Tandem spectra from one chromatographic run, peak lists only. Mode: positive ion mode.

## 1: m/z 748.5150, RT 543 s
peak_mz | relative abundance
----- | -----
115.0745 | 4
117.0902 | 2
140.0706 | 2
175.1357 | 3
186.8923 | 2
194.8846 | 3
206.1396 | 4
216.9197 | 3
226.9499 | 3
235.1652 | 3
264.1799 | 4
293.2078 | 2
320.8040 | 2
329.2413 | 2
337.1069 | 6
410.8537 | 3
411.7660 | 3
583.8555 | 2
677.7888 | 2
678.5976 | 4
679.6074 | 4
681.5786 | 2
738.5110 | 2
744.1056 | 2
744.8400 | 12
744.9830 | 2
745.1758 | 20
745.4236 | 3
745.5212 | 17
745.8498 | 10
746.0212 | 4
746.5331 | 7
748.5129 | 100

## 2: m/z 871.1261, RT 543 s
peak_mz | relative abundance
----- | -----
117.0894 | 38
158.9623 | 29
176.0511 | 17
184.8900 | 36
186.1210 | 18
200.9575 | 25
203.9637 | 15
226.9552 | 100
273.1899 | 14
294.9341 | 15
384.7320 | 15
427.9315 | 16
429.3062 | 14
430.9068 | 24
498.9077 | 20
566.8936 | 35
679.4635 | 22
737.5107 | 18
763.9953 | 15
785.5248 | 17
793.5227 | 16
806.5797 | 14
816.8049 | 14
836.5299 | 14
843.5572 | 14
845.6015 | 14
849.5820 | 19
859.0845 | 20
868.0533 | 19
868.7862 | 18
869.0849 | 14
869.5836 | 20
871.1240 | 47

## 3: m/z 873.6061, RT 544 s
peak_mz | relative abundance
----- | -----
99.0820 | 1
115.0734 | 1
117.0928 | 2
175.1351 | 1
211.0944 | 1
216.9237 | 1
217.0757 | 1
226.9502 | 2
446.8010 | 1
447.2499 | 1
498.9010 | 1
505.3357 | 2
563.3557 | 1
566.8814 | 1
730.0472 | 1
793.0753 | 1
795.5554 | 1
822.2140 | 1
837.0084 | 1
837.0674 | 1
844.5792 | 1
845.0911 | 1
851.5679 | 1
870.0983 | 2
870.6088 | 1
871.0017 | 1
871.1321 | 8
871.6329 | 6
873.6037 | 100

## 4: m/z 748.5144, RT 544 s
peak_mz | relative abundance
----- | -----
87.0434 | 2
117.0937 | 3
157.1205 | 2
158.9617 | 2
166.1248 | 2
184.8883 | 4
184.9835 | 2
185.8888 | 2
216.9166 | 2
226.9499 | 5
249.0845 | 2
273.1979 | 3
284.8151 | 2
320.8646 | 2
389.2526 | 2
452.2802 | 2
454.9443 | 2
678.5960 | 4
679.5179 | 2
707.9611 | 3
727.5153 | 2
744.8504 | 7
745.1851 | 17
745.4496 | 2
745.5245 | 16
745.8563 | 5
746.0488 | 4
746.2796 | 2
746.5396 | 6
748.5151 | 100

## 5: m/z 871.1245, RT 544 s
peak_mz | relative abundance
----- | -----
117.0868 | 32
175.1318 | 18
184.8867 | 18
185.1189 | 13
186.1206 | 15
226.9485 | 54
255.1513 | 14
271.1605 | 11
331.7281 | 12
389.2543 | 12
390.2576 | 11
466.9924 | 14
530.4355 | 11
545.3552 | 13
590.3572 | 11
621.4230 | 26
679.4641 | 39
680.4719 | 14
764.5301 | 13
785.5046 | 12
786.0164 | 11
827.0133 | 11
835.5780 | 12
838.5444 | 12
841.9175 | 12
853.5690 | 16
866.7151 | 15
871.1224 | 100

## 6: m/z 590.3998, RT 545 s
peak_mz | relative abundance
----- | -----
81.0301 | 2
158.9640 | 2
184.8889 | 2
186.1208 | 1
215.1470 | 1
216.9236 | 3
226.9492 | 2
244.1642 | 1
351.2282 | 2
352.7967 | 1
371.2385 | 1
456.8480 | 2
563.3829 | 2
587.5505 | 61
588.3832 | 6
588.5498 | 31
590.4003 | 100

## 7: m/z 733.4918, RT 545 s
peak_mz | relative abundance
----- | -----
91.0579 | 2
99.0802 | 6
101.0946 | 3
157.1213 | 4
170.9619 | 2
175.1295 | 2
184.8922 | 3
191.0709 | 3
217.1120 | 2
220.9384 | 2
226.9503 | 12
297.2760 | 2
327.8287 | 2
337.1031 | 5
344.7852 | 2
362.9328 | 5
397.2542 | 2
398.7862 | 2
411.2796 | 3
429.2831 | 2
430.9153 | 6
487.3372 | 2
503.3226 | 2
504.3936 | 2
533.7200 | 2
540.9226 | 2
589.3799 | 2
681.4562 | 3
682.4672 | 2
689.4571 | 5
690.4376 | 2
710.4773 | 5
711.0012 | 2
731.0154 | 9
731.5152 | 9
733.4904 | 100

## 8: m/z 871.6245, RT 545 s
peak_mz | relative abundance
----- | -----
90.9776 | 21
117.0916 | 24
158.9646 | 19
215.1531 | 19
226.9526 | 32
233.1757 | 22
255.1592 | 14
273.1830 | 20
302.2249 | 18
331.2323 | 23
352.8018 | 15
389.2524 | 20
399.2762 | 14
447.2978 | 17
505.3329 | 17
506.3489 | 14
561.3557 | 18
566.8840 | 20
621.4403 | 14
677.4512 | 14
678.4647 | 14
679.4574 | 24
785.5295 | 14
795.5446 | 20
822.5621 | 17
850.5833 | 23
853.5812 | 29
862.6121 | 14
868.5652 | 30
868.6356 | 18
868.6639 | 20
869.7222 | 17
871.6334 | 100

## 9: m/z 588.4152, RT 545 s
peak_mz | relative abundance
----- | -----
108.0847 | 48
184.8829 | 65
186.1235 | 100
216.9200 | 92
226.9430 | 52
252.8727 | 55
267.1809 | 73
273.1750 | 62
284.8244 | 47
437.2828 | 49
515.4314 | 51
545.3677 | 56
561.3607 | 56
567.6182 | 48
585.4414 | 49
585.9346 | 55

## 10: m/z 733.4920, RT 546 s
peak_mz | relative abundance
----- | -----
90.9773 | 2
157.1205 | 5
158.9597 | 2
162.9944 | 2
181.1461 | 2
215.1609 | 2
216.9079 | 2
226.9507 | 12
228.9617 | 2
233.1730 | 3
235.1599 | 2
253.1426 | 2
264.1927 | 2
294.9388 | 2
362.9239 | 6
430.9083 | 8
467.8454 | 3
469.3134 | 2
598.9563 | 2
656.7687 | 2
661.4486 | 2
669.1507 | 2
669.7485 | 2
687.1271 | 2
689.4641 | 4
710.4869 | 4
711.0049 | 5
713.5083 | 2
729.4820 | 2
730.0015 | 2
730.4452 | 2
730.5272 | 4
730.6984 | 2
731.0164 | 13
731.5166 | 10
733.4905 | 100

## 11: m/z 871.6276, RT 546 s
peak_mz | relative abundance
----- | -----
99.0849 | 9
117.0920 | 25
155.0625 | 12
158.9604 | 12
175.1343 | 18
215.1388 | 9
226.9529 | 11
244.1656 | 17
302.2102 | 14
389.2517 | 21
430.9216 | 10
505.3412 | 19
561.3630 | 9
563.3732 | 18
564.3943 | 9
621.4203 | 12
622.4282 | 12
679.4559 | 14
680.4689 | 13
691.4360 | 9
737.4950 | 16
795.5495 | 12
852.5651 | 9
853.6023 | 12
854.6154 | 12
863.1142 | 14
869.6804 | 12
870.1260 | 12
871.6251 | 100

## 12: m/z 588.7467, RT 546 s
peak_mz | relative abundance
----- | -----
81.0312 | 69
117.0909 | 100
158.9667 | 43
184.8876 | 71
186.1219 | 45
216.9235 | 45
233.1773 | 36
244.1666 | 47
305.8792 | 56
331.7326 | 47
337.1046 | 45
352.8022 | 35
389.2426 | 49
554.0195 | 38
556.0250 | 39
561.3675 | 36
574.8400 | 37

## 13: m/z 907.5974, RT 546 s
peak_mz | relative abundance
----- | -----
123.0813 | 4
158.9649 | 5
181.0668 | 5
182.8971 | 5
226.9503 | 18
252.8748 | 8
405.2821 | 4
430.9116 | 5
472.8958 | 4
511.0446 | 5
552.7779 | 4
569.9926 | 5
588.5461 | 5
640.0323 | 5
740.7025 | 4
769.6349 | 7
816.7132 | 6
830.7327 | 4
864.8596 | 5
872.0419 | 5
872.5883 | 15
873.1071 | 6
873.4770 | 7
873.6072 | 100
873.7307 | 5
873.8916 | 4
874.0057 | 10
874.1059 | 96
874.6075 | 59
875.1290 | 14
875.3463 | 5
875.6075 | 9
876.6082 | 4
879.5844 | 4
903.0651 | 5
904.8042 | 5

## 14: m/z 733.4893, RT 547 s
peak_mz | relative abundance
----- | -----
115.0749 | 2
157.1226 | 2
158.9655 | 3
184.8885 | 3
185.8890 | 1
206.1410 | 3
215.1483 | 1
226.9501 | 7
228.9583 | 1
235.1602 | 2
337.1071 | 2
362.9284 | 3
427.7912 | 1
430.9120 | 8
465.3195 | 1
568.8963 | 1
583.3838 | 1
669.0087 | 1
689.9591 | 2
690.4890 | 1
690.9612 | 2
698.4576 | 2
710.4927 | 5
711.5090 | 3
712.4855 | 2
730.5143 | 1
731.0112 | 12
731.5126 | 12
731.6550 | 2
733.4896 | 100

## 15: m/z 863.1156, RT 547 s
peak_mz | relative abundance
----- | -----
99.0777 | 29
101.0947 | 14
117.0915 | 100
157.1247 | 26
158.9631 | 25
175.1335 | 74
186.1229 | 44
215.1456 | 20
226.9513 | 83
233.1706 | 24
244.1664 | 52
273.1867 | 43
302.2042 | 48
302.7090 | 16
302.8259 | 17
331.2304 | 58
340.2233 | 17
387.2397 | 18
389.2700 | 48
447.3015 | 51
476.3626 | 23
505.3425 | 30
506.3406 | 23
561.3566 | 31
563.3790 | 26
619.4025 | 20
621.4120 | 42
621.4507 | 16
679.4691 | 29
737.4939 | 19
795.5478 | 22
858.5936 | 24
859.0757 | 59
859.5974 | 62
860.0819 | 99
860.5936 | 16

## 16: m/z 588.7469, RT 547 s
peak_mz | relative abundance
----- | -----
81.0300 | 70
90.9777 | 41
157.1199 | 61
175.1318 | 41
184.8918 | 41
186.1246 | 48
215.1499 | 78
216.9221 | 99
226.9547 | 65
247.8299 | 100
248.1669 | 56
273.1833 | 47
352.9038 | 61
389.2545 | 66
420.8823 | 47
429.2921 | 41
447.2886 | 58
505.3231 | 44
525.3489 | 41

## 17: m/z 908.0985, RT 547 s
peak_mz | relative abundance
----- | -----
90.9796 | 3
158.9630 | 7
184.8868 | 6
226.9527 | 22
254.9828 | 5
273.1701 | 5
284.8128 | 3
321.1764 | 3
336.9234 | 5
362.9326 | 9
573.7441 | 3
575.8459 | 3
586.6741 | 3
764.5231 | 9
778.5224 | 4
835.5195 | 3
840.8594 | 4
872.5901 | 6
873.1040 | 8
873.1649 | 3
873.5166 | 5
873.6035 | 93
873.9271 | 3
874.1069 | 100
874.6074 | 65
875.0008 | 4
875.1008 | 12
875.6163 | 8
876.2659 | 3
902.0350 | 4
903.6170 | 3
903.9403 | 3
904.1063 | 4
904.6489 | 6
905.6577 | 7
908.1061 | 6

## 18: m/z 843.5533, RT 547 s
peak_mz | relative abundance
----- | -----
81.0300 | 2
87.0405 | 2
184.8910 | 4
226.9503 | 7
226.9753 | 2
229.1368 | 2
232.8941 | 2
362.9262 | 5
371.2522 | 3
563.4124 | 3
591.3773 | 2
632.9161 | 2
708.6543 | 3
759.4269 | 2
792.0351 | 3
797.5349 | 2
798.7825 | 2
814.5321 | 4
815.0421 | 3
815.5656 | 3
820.5581 | 7
821.0440 | 4
822.2319 | 2
822.5598 | 4
823.2368 | 2
824.1569 | 2
835.6635 | 2
840.9024 | 17
840.9816 | 3
841.0781 | 12
841.2366 | 7
841.3304 | 2
841.5750 | 35
841.6871 | 2
841.9146 | 25
843.5583 | 100

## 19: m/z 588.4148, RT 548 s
peak_mz | relative abundance
----- | -----
81.0288 | 44
157.1048 | 50
158.9634 | 49
186.1234 | 100
215.1424 | 63
216.9201 | 78
226.9457 | 82
267.1755 | 59
313.1884 | 48
331.2375 | 64
344.7300 | 48
371.2395 | 51
383.0271 | 44
389.2494 | 75
409.2719 | 58
445.2764 | 55
447.2924 | 46
487.3183 | 46
563.3760 | 88

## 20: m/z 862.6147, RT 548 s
peak_mz | relative abundance
----- | -----
81.0318 | 11
101.0961 | 10
115.0775 | 14
117.0902 | 39
159.1373 | 18
175.1339 | 33
186.1222 | 8
215.1408 | 8
218.9199 | 8
226.9498 | 24
233.1765 | 13
244.1715 | 19
273.1855 | 35
284.8098 | 9
302.2058 | 12
302.7118 | 11
331.2253 | 13
389.2606 | 10
418.2886 | 8
447.2881 | 9
505.3356 | 10
563.3674 | 18
621.4203 | 19
677.4404 | 8
679.4583 | 15
680.4634 | 9
735.5063 | 11
795.5506 | 12
796.5463 | 10
835.5856 | 14
841.5764 | 9
853.6019 | 9
858.5827 | 73
859.0840 | 100
859.5844 | 51
860.0775 | 16

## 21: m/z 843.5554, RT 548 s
peak_mz | relative abundance
----- | -----
87.0449 | 5
175.1356 | 1
200.1195 | 2
216.9178 | 1
226.9508 | 2
229.1499 | 1
233.1774 | 1
284.8134 | 2
288.2004 | 1
342.7805 | 1
538.8423 | 1
705.4532 | 1
791.5406 | 2
797.5438 | 2
798.0536 | 1
800.7059 | 1
813.0864 | 1
814.5377 | 2
815.0389 | 1
820.5569 | 8
821.0521 | 6
821.5613 | 3
822.0596 | 3
839.5967 | 1
839.7894 | 1
840.6070 | 2
840.7622 | 1
840.9073 | 5
841.0842 | 9
841.2324 | 7
841.4620 | 1
841.5813 | 23
841.6769 | 2
841.9174 | 13
843.5558 | 100

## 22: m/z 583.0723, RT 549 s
peak_mz | relative abundance
----- | -----
81.0318 | 63
90.9783 | 36
115.0750 | 36
117.0910 | 55
137.1015 | 44
157.1093 | 29
158.9624 | 35
175.1319 | 56
184.8859 | 38
214.1399 | 28
215.1454 | 66
226.9452 | 27
244.1650 | 100
247.8391 | 43
252.8722 | 50
255.1537 | 31
267.1851 | 64
273.1864 | 41
277.7310 | 34
303.2142 | 27
321.2070 | 34
344.8687 | 31
350.2281 | 28
387.2328 | 29
409.2788 | 71
429.2934 | 35
447.2903 | 29
495.3384 | 29
496.3389 | 34
578.9459 | 26
579.8893 | 31
580.0540 | 96
580.3810 | 54
580.7233 | 99
581.0637 | 41

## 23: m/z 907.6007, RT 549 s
peak_mz | relative abundance
----- | -----
158.9623 | 6
200.9517 | 6
226.9522 | 14
308.9627 | 5
352.8073 | 3
362.9259 | 3
447.9012 | 5
476.2409 | 3
566.8679 | 3
592.9152 | 3
606.6804 | 3
634.8771 | 4
731.4152 | 3
748.7835 | 3
808.1004 | 3
830.0630 | 3
872.3856 | 3
872.5941 | 4
873.0950 | 8
873.6091 | 100
873.7030 | 6
873.7805 | 6
873.9705 | 3
874.0289 | 6
874.1058 | 97
874.6085 | 56
874.8622 | 6
875.1135 | 24
875.1706 | 4
875.6052 | 7
876.1270 | 5
884.6085 | 3
903.6306 | 4
904.1174 | 3
904.1697 | 3
905.6710 | 4

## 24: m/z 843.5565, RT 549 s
peak_mz | relative abundance
----- | -----
87.0435 | 5
158.9641 | 1
203.1257 | 1
226.9504 | 2
362.9312 | 1
365.1327 | 1
475.2820 | 1
669.5355 | 1
765.4985 | 1
777.3025 | 1
791.5311 | 2
792.0444 | 2
797.5399 | 1
810.7067 | 1
816.0623 | 1
820.5535 | 5
821.0609 | 4
821.5583 | 2
822.0477 | 2
822.2422 | 1
822.5600 | 1
823.5367 | 1
839.9213 | 1
840.1118 | 1
840.5503 | 1
840.9157 | 4
841.0862 | 10
841.2321 | 3
841.3290 | 1
841.5795 | 20
841.6674 | 2
841.9138 | 9
843.5573 | 100

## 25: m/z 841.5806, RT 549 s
peak_mz | relative abundance
----- | -----
87.0435 | 49
145.0846 | 12
158.9615 | 8
184.8850 | 11
200.9499 | 13
203.1295 | 14
226.9466 | 21
227.9570 | 10
277.1439 | 9
335.1886 | 10
422.2952 | 7
479.5837 | 8
582.0490 | 9
589.3494 | 9
702.8671 | 10
791.5312 | 16
798.0513 | 12
820.5396 | 56
821.0588 | 73
821.5572 | 27
822.0609 | 18
838.0092 | 8
838.5500 | 8
839.5644 | 17
839.6174 | 8
841.5782 | 100

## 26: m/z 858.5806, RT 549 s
peak_mz | relative abundance
----- | -----
81.0316 | 6
87.0436 | 8
101.0937 | 7
115.0737 | 5
117.0897 | 10
157.1216 | 4
175.1324 | 7
184.8906 | 6
215.1424 | 5
226.9503 | 19
233.1730 | 5
244.1653 | 9
273.1924 | 12
302.2086 | 4
322.7318 | 4
331.2309 | 5
389.2494 | 8
447.3032 | 10
448.3019 | 7
505.3255 | 8
563.3674 | 9
619.4105 | 4
621.4163 | 10
679.4578 | 6
719.8563 | 4
737.4824 | 7
738.4996 | 4
764.5220 | 5
835.5730 | 14
836.0858 | 11
853.5624 | 4
854.5952 | 7
855.5933 | 14
856.6135 | 9
856.6429 | 9
858.5796 | 100

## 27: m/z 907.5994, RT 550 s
peak_mz | relative abundance
----- | -----
158.9666 | 3
199.1243 | 3
226.9554 | 8
230.9862 | 4
242.8443 | 3
285.8148 | 4
299.1392 | 3
329.6872 | 3
420.8804 | 3
589.7380 | 3
597.2454 | 3
741.3721 | 3
795.5081 | 3
844.5720 | 3
871.5946 | 3
872.6089 | 7
872.8696 | 4
873.0890 | 4
873.4977 | 4
873.6052 | 86
873.9562 | 2
874.1024 | 100
874.6011 | 43
874.9865 | 3
875.1020 | 23
875.6116 | 4
876.1153 | 3
879.4093 | 3
884.6004 | 3
894.9563 | 3
895.4551 | 3
903.1127 | 3
903.6113 | 9
904.6434 | 3
905.5931 | 3
907.5878 | 7

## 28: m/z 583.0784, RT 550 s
peak_mz | relative abundance
----- | -----
81.0307 | 49
99.0671 | 25
99.0843 | 41
117.0905 | 47
175.1327 | 45
184.8880 | 69
186.1190 | 29
226.9426 | 41
228.8152 | 58
233.1757 | 29
247.8278 | 100
273.1813 | 33
302.2071 | 59
321.2126 | 25
331.2112 | 49
360.2484 | 38
371.7491 | 27
380.2617 | 24
380.7470 | 32
389.2557 | 27
400.2800 | 25
409.7799 | 28
430.2549 | 25
438.2382 | 33
438.7899 | 34
447.2915 | 47
496.3297 | 36
505.3369 | 50
525.3562 | 32
559.3683 | 23
578.5947 | 24
580.0604 | 62
580.3162 | 25
580.3856 | 62
580.7209 | 33
581.3623 | 27

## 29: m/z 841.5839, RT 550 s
peak_mz | relative abundance
----- | -----
87.0447 | 30
117.0882 | 7
226.9552 | 10
258.1663 | 8
261.1659 | 12
271.1528 | 9
294.9384 | 7
417.2473 | 9
430.9223 | 7
566.8925 | 8
740.0087 | 9
757.0012 | 9
764.4913 | 7
791.5381 | 26
792.0563 | 13
798.0510 | 12
807.9005 | 10
820.5560 | 80
821.0544 | 100
821.5546 | 35
822.0524 | 24
838.6050 | 15
839.1055 | 10
839.5896 | 15
839.8798 | 9
841.5807 | 99

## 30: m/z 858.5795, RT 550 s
peak_mz | relative abundance
----- | -----
81.0313 | 5
99.0803 | 5
115.0759 | 4
157.1201 | 4
186.1204 | 7
215.1435 | 5
226.9482 | 13
233.1771 | 8
235.1607 | 5
244.1651 | 11
273.1857 | 5
302.2070 | 7
331.7335 | 4
389.2639 | 10
418.2907 | 4
429.2758 | 4
447.2951 | 10
503.3092 | 4
505.3304 | 5
506.3357 | 5
563.3775 | 5
564.3782 | 4
623.4492 | 4
679.4641 | 4
737.5069 | 9
764.8657 | 5
795.5383 | 6
835.5745 | 13
836.1047 | 8
836.5826 | 7
855.5974 | 4
855.6733 | 9
856.0786 | 6
856.5933 | 8
856.6600 | 5
858.5812 | 100

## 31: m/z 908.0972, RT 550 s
peak_mz | relative abundance
----- | -----
101.0727 | 3
158.9597 | 2
159.9642 | 2
226.9508 | 13
236.9006 | 2
261.3251 | 2
346.7884 | 4
393.2653 | 2
430.9107 | 3
577.0402 | 2
639.8724 | 2
669.4539 | 2
764.8564 | 2
805.5872 | 2
807.0714 | 3
821.0601 | 4
840.8427 | 2
843.5690 | 9
844.0547 | 2
857.8893 | 3
861.5984 | 3
864.5653 | 3
866.5809 | 3
872.5353 | 4
872.5896 | 8
873.0942 | 3
873.6016 | 100
874.1072 | 98
874.2199 | 5
874.6135 | 36
875.1081 | 22
875.6194 | 4
903.6203 | 5
904.1398 | 3
904.6410 | 4

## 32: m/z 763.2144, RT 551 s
peak_mz | relative abundance
----- | -----
101.0703 | 82
213.1133 | 34
226.9471 | 91
267.1761 | 36
284.8147 | 45
313.2024 | 55
325.2198 | 52
352.8020 | 46
352.8981 | 34
402.9556 | 40
409.2655 | 69
447.2953 | 42
496.3309 | 43
505.3387 | 52
554.3771 | 44
563.3766 | 34
589.3518 | 32
737.5101 | 60
763.2079 | 100

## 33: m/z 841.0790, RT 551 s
peak_mz | relative abundance
----- | -----
87.0445 | 44
226.9514 | 12
327.2227 | 6
473.2847 | 7
702.8603 | 11
765.2152 | 7
771.0488 | 6
791.5339 | 18
792.0303 | 12
792.5473 | 9
806.9882 | 6
820.5542 | 87
821.0576 | 45
821.5529 | 57
822.0587 | 15
822.5715 | 7
823.5594 | 6
837.0691 | 7
837.5551 | 11
839.5541 | 10
841.0801 | 100

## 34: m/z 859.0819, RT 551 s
peak_mz | relative abundance
----- | -----
87.0433 | 6
117.0892 | 10
158.9620 | 4
184.8853 | 4
186.1231 | 6
216.9220 | 9
218.9212 | 4
226.9501 | 12
240.1698 | 4
244.1652 | 12
273.1876 | 12
302.2086 | 4
314.2057 | 4
328.7448 | 4
331.2266 | 4
390.2586 | 6
448.2974 | 7
505.3484 | 9
563.3870 | 5
621.4183 | 7
679.4409 | 5
795.5508 | 5
835.5784 | 15
836.0772 | 6
836.3495 | 4
836.5823 | 6
837.1058 | 4
841.9237 | 6
855.5838 | 9
855.6617 | 6
856.0944 | 7
856.5955 | 11
856.6613 | 5
857.1225 | 5
857.5775 | 32
859.0834 | 100

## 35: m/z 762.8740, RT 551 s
peak_mz | relative abundance
----- | -----
101.0703 | 55
115.0755 | 25
158.9631 | 20
184.8895 | 22
206.1457 | 27
226.9483 | 75
233.1690 | 22
248.1633 | 23
305.8751 | 28
362.9295 | 20
380.2452 | 33
389.2462 | 30
430.9071 | 21
438.2788 | 25
447.2924 | 24
496.3283 | 20
497.3252 | 29
554.8754 | 43
621.4219 | 29
679.4592 | 27
737.5103 | 61
738.5044 | 23
759.5292 | 22
759.5939 | 29
760.4603 | 24
762.8788 | 100

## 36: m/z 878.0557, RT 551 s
peak_mz | relative abundance
----- | -----
843.5609 | 8
844.0582 | 6
844.5600 | 3
873.6066 | 33
874.1055 | 100
874.6081 | 77
875.1091 | 36
875.6124 | 10
876.1170 | 3

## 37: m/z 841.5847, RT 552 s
peak_mz | relative abundance
----- | -----
87.0435 | 37
90.9791 | 5
158.9626 | 6
203.1282 | 9
226.1193 | 7
226.9562 | 9
261.1595 | 6
362.9283 | 12
565.3884 | 5
764.8669 | 8
791.5330 | 22
792.0238 | 11
792.5325 | 10
805.7670 | 5
820.5504 | 72
820.9874 | 8
821.0552 | 63
821.5652 | 39
821.9854 | 6
822.0623 | 8
823.5439 | 6
837.5339 | 5
838.3757 | 6
838.5961 | 8
839.5950 | 7
839.6517 | 6
839.9272 | 6
841.5733 | 100

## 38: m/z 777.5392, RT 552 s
peak_mz | relative abundance
----- | -----
87.0428 | 6
150.1282 | 4
184.8856 | 8
192.8520 | 5
206.1356 | 5
226.9502 | 10
264.1773 | 10
268.0594 | 4
272.9571 | 5
314.1814 | 6
345.2240 | 6
404.8876 | 5
458.8114 | 5
469.4054 | 4
506.3445 | 6
514.6995 | 5
574.7628 | 4
608.1152 | 4
610.5555 | 5
614.9424 | 4
630.3222 | 6
642.2699 | 6
698.4381 | 4
725.4767 | 6
733.4982 | 5
744.5020 | 4
756.5182 | 5
757.5331 | 7
770.7671 | 4
773.5029 | 9
773.8392 | 6
774.1897 | 8
774.5268 | 6
775.5556 | 8
777.5389 | 100

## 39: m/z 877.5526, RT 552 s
peak_mz | relative abundance
----- | -----
843.5651 | 4
844.0602 | 4
844.5615 | 3
873.6055 | 79
874.1063 | 100
874.6070 | 62
875.1111 | 26
875.6110 | 8

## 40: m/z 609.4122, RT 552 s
peak_mz | relative abundance
----- | -----
81.0310 | 19
90.9807 | 8
120.9856 | 8
184.8885 | 17
186.1176 | 7
216.9277 | 12
226.9530 | 11
229.1407 | 8
283.2593 | 7
295.2145 | 14
309.1857 | 7
310.3161 | 11
337.1000 | 13
346.7916 | 7
404.9197 | 11
515.7163 | 7
562.3746 | 9
576.3585 | 9
577.3453 | 8
590.0658 | 35
590.4003 | 18
590.7348 | 8
601.0604 | 11
606.4037 | 17
606.4397 | 14
607.5079 | 9
609.4123 | 100

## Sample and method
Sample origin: Homo sapiens
MS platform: maXis
Material: feces
Study: Danone fermentation study
Tags: fecal, fermentation, fermented foods
